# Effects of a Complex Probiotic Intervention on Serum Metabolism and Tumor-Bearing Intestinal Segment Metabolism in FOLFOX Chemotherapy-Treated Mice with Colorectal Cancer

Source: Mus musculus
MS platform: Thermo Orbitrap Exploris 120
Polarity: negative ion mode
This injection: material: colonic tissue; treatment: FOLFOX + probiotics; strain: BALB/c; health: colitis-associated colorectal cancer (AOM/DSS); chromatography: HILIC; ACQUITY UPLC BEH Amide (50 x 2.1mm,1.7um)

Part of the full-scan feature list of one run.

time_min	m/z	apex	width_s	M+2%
0.25	240.057	5.7e6	3	-
0.25	149.009	5.4e6	2	-
0.25	224.026	4.8e6	3	-
0.25	241.055	4.1e6	3	-
0.25	820.184	3.6e6	2	-
0.25	894.201	3.3e6	2	-
0.25	166.040	2.8e6	2	-
0.25	302.055	2.0e6	3	-
0.26	212.001	3.4e8	3	4
0.26	413.198	2.7e8	2	3
0.26	411.183	3.1e7	3	-
0.26	119.976	1.5e7	3	-
0.26	217.017	1.5e7	3	-
0.26	677.533	1.3e7	2	-
0.26	675.518	1.1e7	2	-
0.26	651.518	8.9e6	2	-
0.26	679.548	8.8e6	2	-
0.26	196.010	5.1e6	2	-
0.26	116.928	3.7e6	15	-
0.26	225.024	3.4e6	3	-
0.26	700.522	2.7e6	4	-
0.26	203.001	2.0e6	3	-
0.26	276.028	2.0e6	5	-
0.28	865.498	3.0e8	2	-
0.28	415.305	7.6e7	2	-
0.28	389.289	3.8e7	2	-
0.28	417.321	1.4e7	2	-
0.28	414.292	1.1e7	2	-
0.28	427.178	8.7e6	3	-
0.28	211.133	8.3e6	3	-
0.28	333.006	4.1e6	2	-
0.28	497.292	3.9e6	3	-
0.28	233.011	2.4e6	2	-
0.29	819.513	2.4e8	2	-
0.29	817.498	1.8e8	2	-
0.29	239.128	3.7e7	2	-
0.29	473.216	1.7e7	3	-
0.29	195.138	1.2e7	3	-
0.29	515.302	1.1e7	2	-
0.29	103.003	4.5e6	3	-
